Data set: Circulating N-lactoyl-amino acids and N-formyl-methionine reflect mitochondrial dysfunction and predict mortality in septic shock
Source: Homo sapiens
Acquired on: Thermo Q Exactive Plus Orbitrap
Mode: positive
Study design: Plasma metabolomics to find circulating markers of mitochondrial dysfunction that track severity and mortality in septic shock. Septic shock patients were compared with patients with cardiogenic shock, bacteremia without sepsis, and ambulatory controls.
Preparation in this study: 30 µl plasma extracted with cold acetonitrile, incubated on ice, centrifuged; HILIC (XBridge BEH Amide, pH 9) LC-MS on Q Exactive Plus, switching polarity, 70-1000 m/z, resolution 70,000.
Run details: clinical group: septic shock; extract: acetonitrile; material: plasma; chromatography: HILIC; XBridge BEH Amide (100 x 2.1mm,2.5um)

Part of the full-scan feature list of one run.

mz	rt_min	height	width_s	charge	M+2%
243.101	4.90	9.4e5	5	-	-
258.170	4.90	9.0e5	6	-	-
119.084	4.90	7.7e5	5	-	-
130.050	4.90	7.4e5	6	-	-
176.092	4.90	6.7e5	5	-	-
286.092	4.90	5.7e5	5	-	-
108.011	4.90	5.2e5	6	-	-
121.040	4.90	4.6e5	5	-	-
167.049	4.90	3.9e5	6	-	-
725.128	4.90	3.5e5	6	-	-
127.021	4.90	2.5e5	5	-	-
143.049	4.90	2.3e5	6	-	-
208.064	4.90	2.2e5	5	-	-
188.128	4.90	2.1e5	6	-	-
600.114	4.90	1.9e5	5	-	-
315.105	4.90	1.6e5	7	-	-
140.071	4.90	1.4e5	14	-	-
186.076	4.90	1.3e5	13	-	-
98.035	4.90	1.2e5	12	-	-
301.118	4.90	1.2e5	15	-	-
307.096	4.90	1.2e5	6	-	-
267.137	4.90	1.2e5	5	-	-
191.139	4.90	1.2e5	7	-	-
99.067	4.90	1.0e5	23	-	-
262.165	4.92	1.4e6	6	1	-
148.004	4.92	1.2e6	15	-	-
125.071	4.92	9.4e5	5	-	-
120.102	4.92	8.2e5	6	-	-
372.238	4.92	6.6e5	5	-	-
251.037	4.92	4.4e5	5	-	-
523.048	4.92	4.0e5	6	-	-
104.082	4.92	3.7e5	6	-	-
198.074	4.92	3.4e5	5	-	-
398.033	4.92	3.4e5	5	-	-
114.055	4.92	3.3e5	11	-	-
498.172	4.92	3.1e5	5	-	-
85.028	4.92	2.7e5	7	-	-
194.048	4.92	2.0e5	6	-	-
273.018	4.92	1.4e5	5	-	-
202.094	4.92	1.1e5	8	-	-
254.161	4.94	8.7e5	11	-	-
186.087	4.94	6.7e5	5	-	-
172.074	4.94	6.6e5	6	-	-
181.053	4.94	6.2e5	6	-	-
126.091	4.94	3.3e5	13	-	-
145.134	4.94	3.0e5	7	-	-
199.001	4.94	2.9e5	19	-	-
96.068	4.94	2.9e5	6	-	-
457.204	4.94	2.3e5	6	-	-
279.134	4.94	1.7e5	16	-	-
420.015	4.94	1.4e5	5	-	-
622.096	4.94	1.1e5	6	-	-
143.118	4.95	4.3e5	13	-	-
497.081	4.95	4.0e5	11	-	-
203.035	4.95	4.0e5	6	-	-
170.042	4.95	1.4e5	7	-	-
95.024	4.95	1.4e5	5	-	-
407.239	4.97	1.6e6	5	-	-
205.121	4.97	9.5e5	6	-	-
146.081	4.97	6.1e5	7	-	-
102.091	4.97	4.4e5	17	-	-
206.136	4.97	3.1e5	6	-	-
100.112	4.97	2.5e5	7	-	-
90.091	4.97	2.2e5	20	-	-
76.076	4.97	1.3e5	6	-	-
174.113	4.99	1.5e6	12	1	-
457.302	4.99	1.2e6	3	-	-
230.152	4.99	8.8e5	6	-	-
508.150	4.99	8.6e5	6	-	-
251.136	4.99	7.1e5	6	-	-
266.102	4.99	4.2e5	7	-	-
269.136	4.99	3.0e5	5	-	-
196.023	4.99	2.8e5	7	-	-
892.922	4.99	2.2e5	6	-	-
221.079	4.99	1.8e5	6	-	-
519.063	4.99	1.4e5	6	-	-
227.128	4.99	1.3e5	6	-	-
473.177	4.99	1.1e5	6	-	-
185.960	4.99	1.1e5	6	-	-
372.066	5.01	1.1e6	7	1	-
84.081	5.01	9.7e5	10	-	-
246.095	5.01	7.2e5	5	-	-
530.131	5.01	6.4e5	6	-	-
188.176	5.01	5.9e5	30	-	-
278.105	5.01	4.3e5	3	-	-
623.212	5.01	3.4e5	6	-	-
233.113	5.01	3.3e5	7	-	-
184.058	5.01	2.9e5	6	-	-
283.094	5.01	2.7e5	5	-	-
154.026	5.01	2.6e5	5	-	-
252.115	5.01	2.5e5	3	-	-
388.040	5.01	1.4e5	5	-	-
381.106	5.01	1.1e5	7	-	-
233.063	5.03	1.3e6	8	-	-
211.069	5.03	1.2e6	6	-	-
169.986	5.03	9.8e5	12	-	-
180.049	5.03	9.4e5	8	-	-
175.108	5.03	8.1e5	8	-	-
162.112	5.03	5.8e5	6	-	-
116.755	5.03	3.9e5	3	-	-
195.074	5.03	3.8e5	7	-	-
193.058	5.03	3.7e5	5	-	-
185.092	5.03	3.2e5	8	-	-
94.065	5.03	2.4e5	9	-	-
268.090	5.03	2.0e5	6	-	-
189.087	5.03	1.8e5	6	-	-
71.062	5.03	1.7e5	9	-	-
172.083	5.03	1.5e5	14	-	-
265.105	5.05	1.8e6	6	-	-
140.068	5.05	1.7e6	5	-	-
231.134	5.05	1.6e6	6	-	-
160.108	5.05	1.1e6	6	-	-
255.095	5.05	8.7e5	6	-	-
292.150	5.05	5.2e5	5	-	-
433.237	5.05	4.0e5	8	-	-
359.124	5.05	3.9e5	10	-	-
98.060	5.05	3.4e5	9	-	-
115.392	5.05	3.4e5	8	-	-
267.131	5.05	3.1e5	7	-	-
503.114	5.05	2.9e5	9	-	-
177.087	5.05	2.3e5	10	-	-
215.043	5.05	2.3e5	5	-	-
258.145	5.05	2.0e5	9	-	-
430.161	5.05	1.6e5	13	-	-
307.065	5.05	1.3e5	6	-	-
427.150	5.05	1.2e5	7	-	-
158.092	5.07	1.7e6	6	-	-
557.156	5.07	1.2e6	5	1	-
221.042	5.07	1.1e6	6	-	-
288.084	5.07	1.1e6	6	1	-
186.113	5.07	1.1e6	8	-	-
230.114	5.07	6.5e5	5	-	-
212.041	5.07	6.4e5	5	-	-
157.097	5.07	6.4e5	10	-	-
227.064	5.07	6.3e5	7	-	-
370.222	5.07	3.7e5	5	-	-
300.088	5.07	3.7e5	9	-	-
425.142	5.07	3.6e5	5	-	-
293.029	5.07	3.5e5	5	-	-
503.148	5.07	3.4e5	5	-	-
242.113	5.07	3.0e5	5	-	-
262.119	5.07	2.7e5	5	-	-
329.157	5.07	2.3e5	12	-	-
449.132	5.07	2.2e5	5	-	-
294.131	5.07	2.2e5	6	-	-
393.117	5.07	2.2e5	5	-	-
374.035	5.07	2.1e5	9	-	-
142.086	5.07	2.1e5	9	-	-
209.082	5.07	2.1e5	8	-	-
392.105	5.07	1.5e5	14	-	-
309.131	5.07	1.5e5	6	-	-
71.073	5.07	1.4e5	10	-	-
115.087	5.07	1.3e5	17	-	-
200.103	5.07	1.2e5	7	-	-
481.132	5.09	1.6e6	17	-	-
116.030	5.09	1.6e6	6	-	-
116.113	5.09	1.4e6	13	-	-
383.116	5.09	1.1e6	13	-	-
190.059	5.09	1.0e6	6	-	-
273.058	5.09	1.0e6	5	-	-
509.163	5.09	7.8e5	5	-	-
139.050	5.09	7.5e5	5	-	-
118.122	5.09	7.1e5	10	-	-
271.092	5.09	6.9e5	3	-	-
203.139	5.09	6.8e5	5	-	-
531.205	5.09	5.0e5	3	-	-
258.077	5.09	4.3e5	5	-	-
395.156	5.09	4.2e5	12	-	-
261.088	5.09	4.0e5	8	-	-
277.118	5.09	3.3e5	5	-	-
288.051	5.09	2.8e5	6	-	-
182.048	5.09	2.4e5	15	-	-
332.149	5.09	1.9e5	8	-	-
519.103	5.09	1.9e5	6	-	-
396.126	5.09	1.8e5	13	-	-
153.066	5.09	1.5e5	12	-	-
209.054	5.09	1.4e5	7	-	-
236.095	5.11	1.2e6	8	-	-
249.065	5.11	6.0e5	7	-	-
201.087	5.11	4.4e5	5	-	-
293.057	5.11	3.4e5	12	-	-
169.058	5.11	2.8e5	10	-	-
326.109	5.11	2.5e5	3	-	-
164.128	5.11	2.4e5	13	-	-
159.077	5.11	1.9e5	6	-	-
304.081	5.11	1.7e5	6	-	-
370.130	5.11	1.5e5	6	-	-
150.077	5.13	1.1e6	6	-	-
218.114	5.13	9.8e5	6	-	-
243.095	5.13	7.7e5	5	-	-
145.108	5.13	6.8e5	8	-	-
397.122	5.13	6.2e5	14	-	-
128.071	5.13	4.7e5	22	-	-
220.069	5.13	4.3e5	5	-	-
179.043	5.13	4.2e5	6	-	-
142.063	5.13	4.0e5	6	-	-
186.076	5.13	2.8e5	5	-	-
221.063	5.13	2.5e5	13	-	-
272.077	5.13	2.3e5	6	-	-
116.155	5.13	2.3e5	7	-	-
403.142	5.13	2.2e5	12	-	-
126.066	5.13	2.1e5	7	-	-
283.117	5.13	2.1e5	5	-	-
87.026	5.13	2.0e5	5	-	-
362.109	5.13	1.6e5	5	-	-
413.096	5.13	1.5e5	8	-	-
133.032	5.13	1.2e5	13	-	-
136.076	5.15	1.5e6	12	-	-
412.067	5.15	1.3e6	3	1	-
219.026	5.15	1.3e6	14	-	-
161.092	5.15	1.2e6	6	-	-
87.044	5.15	1.2e6	6	-	-
389.136	5.15	1.1e6	13	-	-
177.033	5.15	7.5e5	5	-	-
115.050	5.15	7.1e5	6	-	-
225.047	5.15	7.1e5	14	-	-
133.061	5.15	7.1e5	5	-	-
111.055	5.15	7.0e5	15	-	-
81.045	5.15	5.6e5	6	-	-
166.086	5.15	5.5e5	15	-	-
205.132	5.15	5.2e5	5	-	-
194.118	5.15	5.1e5	35	-	-
317.056	5.15	4.9e5	20	-	-
101.006	5.15	4.9e5	5	-	-
148.047	5.15	4.3e5	5	-	-
365.105	5.15	4.0e5	7	-	-
165.074	5.15	3.4e5	3	-	-
158.129	5.15	3.4e5	6	-	-
505.149	5.15	3.1e5	5	-	-
331.129	5.15	3.1e5	7	-	-
194.048	5.15	2.9e5	9	-	-
160.043	5.15	2.5e5	7	-	-
184.072	5.15	2.4e5	5	-	-
191.139	5.15	2.2e5	8	-	-
298.115	5.15	2.1e5	6	-	-
246.153	5.15	2.0e5	15	-	-
187.071	5.15	2.0e5	15	-	-
799.842	5.15	2.0e5	12	-	-
226.117	5.15	1.9e5	7	-	-
227.083	5.15	1.8e5	13	-	-
126.055	5.15	1.7e5	6	-	-
454.601	5.15	1.7e5	7	-	-
501.199	5.15	1.6e5	14	-	-
168.096	5.15	1.6e5	13	-	-
155.081	5.15	1.6e5	6	-	-
368.137	5.15	1.5e5	7	-	-
375.140	5.15	1.2e5	5	-	-
109.029	5.15	1.2e5	6	-	-
455.189	5.15	1.2e5	9	-	-
288.040	5.15	1.1e5	5	-	-
175.119	5.15	1.1e5	13	-	-
517.063	5.17	1.7e6	5	-	-
241.070	5.17	1.2e6	7	2	-
390.085	5.17	1.1e6	5	1	-
165.055	5.17	1.0e6	12	-	-
186.107	5.17	7.8e5	7	-	-
315.082	5.17	5.4e5	7	-	-
150.058	5.17	4.5e5	14	-	-
89.042	5.17	3.8e5	7	-	-
299.092	5.17	3.2e5	7	-	-
372.115	5.17	2.6e5	5	-	-
163.060	5.17	2.3e5	6	-	-
429.173	5.17	2.3e5	5	-	-
144.066	5.17	2.0e5	14	-	-
88.039	5.17	1.7e5	7	-	-
102.045	5.17	1.6e5	6	-	-
80.948	5.17	1.3e5	7	-	-
794.887	5.17	1.3e5	8	-	-
188.128	5.17	1.1e5	7	-	-
180.087	5.19	1.5e6	7	-	-
463.157	5.19	8.4e5	5	-	-
436.036	5.19	6.6e5	5	-	-
458.202	5.19	6.4e5	5	-	-
203.045	5.19	4.9e5	8	-	-
97.028	5.19	4.2e5	6	-	-
280.115	5.19	3.8e5	6	-	-
147.076	5.19	3.5e5	16	-	-
120.081	5.19	3.4e5	17	-	-
224.059	5.19	2.8e5	6	-	-
258.134	5.19	2.6e5	5	-	-
127.039	5.19	2.5e5	7	-	-
151.070	5.19	2.4e5	7	-	-
266.069	5.19	2.4e5	8	-	-
285.048	5.19	2.3e5	6	-	-
119.049	5.19	2.2e5	8	-	-
205.097	5.19	1.9e5	12	-	-
483.147	5.19	1.9e5	10	-	-
107.049	5.19	1.7e5	5	-	-
479.202	5.19	1.4e5	6	-	-
260.149	5.19	1.3e5	12	-	-
339.038	5.19	9.9e4	9	-	-
254.088	5.21	1.7e6	6	-	-
130.086	5.21	1.7e6	10	-	-
281.113	5.21	7.3e5	5	-	-
347.095	5.21	5.0e5	8	-	-
259.092	5.21	4.4e5	6	-	-
416.158	5.21	3.7e5	7	-	-
180.069	5.21	2.9e5	8	-	-
246.170	5.21	2.6e5	5	-	-
209.065	5.21	2.6e5	10	-	-
390.138	5.21	2.5e5	8	-	-
257.074	5.21	2.2e5	5	-	-
272.134	5.21	2.2e5	6	-	-
218.139	5.21	1.9e5	5	-	-
188.071	5.21	1.7e5	13	-	-
163.042	5.21	1.7e5	6	-	-
214.119	5.21	1.6e5	10	-	-
431.166	5.21	1.5e5	8	-	-
286.120	5.22	1.4e6	6	-	-
276.070	5.22	1.2e6	5	-	-
132.066	5.22	9.9e5	7	-	-
254.100	5.22	9.4e5	5	-	-
197.053	5.22	8.5e5	6	-	-
283.140	5.22	7.6e5	6	-	-
391.102	5.22	5.1e5	14	-	-
574.084	5.22	4.7e5	5	-	-
145.097	5.22	3.5e5	7	-	-
255.120	5.22	3.4e5	5	-	-
270.156	5.22	3.0e5	8	-	-
235.058	5.22	2.9e5	5	-	-
190.093	5.22	2.9e5	6	-	-
379.601	5.22	2.7e5	3	-	-
399.127	5.22	2.7e5	14	-	-
416.111	5.22	2.5e5	6	-	-
311.085	5.22	2.2e5	5	-	-
232.118	5.22	2.1e5	7	-	-
307.026	5.22	1.7e5	12	-	-
397.110	5.22	1.6e5	9	-	-
390.105	5.22	1.4e5	16	-	-
144.982	5.22	1.4e5	18	-	-
206.102	5.22	1.2e5	8	-	-
187.108	5.22	1.0e5	8	-	-
343.064	5.24	1.8e6	5	1	-
262.044	5.24	1.4e6	5	-	-
245.150	5.24	1.3e6	19	-	-
230.096	5.24	9.5e5	5	-	-
429.133	5.24	4.4e5	8	-	-
780.176	5.24	4.2e5	4	-	-
191.103	5.24	3.4e5	7	-	-
291.106	5.24	3.3e5	4	-	-
189.123	5.24	2.8e5	5	-	-
435.124	5.24	2.6e5	4	-	-
133.061	5.24	2.3e5	7	-	-
155.043	5.24	2.2e5	6	-	-
241.105	5.24	2.2e5	4	-	-
182.092	5.24	2.0e5	19	-	-
253.105	5.24	1.5e5	6	-	-
208.064	5.24	1.1e5	5	-	-
244.093	5.24	1.0e5	5	-	-
205.118	5.26	1.8e6	6	1	-
265.105	5.26	1.5e6	7	1	-
127.050	5.26	1.4e6	6	-	-
271.092	5.26	1.3e6	6	-	-
112.051	5.26	1.1e6	6	-	-
402.054	5.26	8.6e5	8	1	-
280.091	5.26	7.5e5	4	-	-
156.077	5.26	5.5e5	12	-	-
190.107	5.26	5.4e5	7	-	-
246.091	5.26	5.0e5	4	-	-
139.050	5.26	4.4e5	6	-	-
162.113	5.26	4.3e5	11	-	-
174.087	5.26	4.3e5	19	-	-
281.100	5.26	3.5e5	5	-	-
344.134	5.26	3.2e5	5	-	-
129.066	5.26	3.1e5	24	-	-
258.109	5.26	3.1e5	5	-	-
249.085	5.26	3.0e5	7	-	-
117.068	5.26	2.9e5	9	-	-
311.146	5.26	2.5e5	7	-	-
147.090	5.26	2.5e5	5	-	-
208.118	5.26	2.4e5	5	-	-
194.102	5.26	2.2e5	11	-	-
309.131	5.26	2.2e5	7	-	-
136.062	5.26	2.2e5	5	-	-
291.119	5.26	1.9e5	10	-	-
104.073	5.26	1.7e5	8	-	-
405.148	5.26	1.5e5	5	-	-
170.081	5.26	1.0e5	6	-	-
304.158	5.28	1.7e6	6	1	6
302.142	5.28	1.4e6	5	1	-
208.100	5.28	1.2e6	6	1	-
334.140	5.28	1.1e6	5	-	-
191.018	5.28	5.7e5	5	-	-
147.113	5.28	5.4e5	9	-	-
306.173	5.28	3.2e5	5	-	-
110.071	5.28	3.2e5	7	-	-
243.123	5.28	2.8e5	5	-	-
280.139	5.28	2.7e5	7	-	-
188.092	5.28	2.5e5	9	-	-
227.103	5.28	2.4e5	5	-	-
551.169	5.28	2.4e5	7	-	-
225.112	5.28	2.3e5	5	-	-
213.123	5.28	2.2e5	6	-	-
280.166	5.28	2.1e5	5	-	-
227.139	5.28	2.1e5	7	-	-
358.222	5.28	1.7e5	8	-	-
220.064	5.28	1.4e5	5	-	-
207.102	5.28	1.4e5	6	-	-
100.112	5.28	1.4e5	18	-	-
176.092	5.28	1.2e5	4	-	-
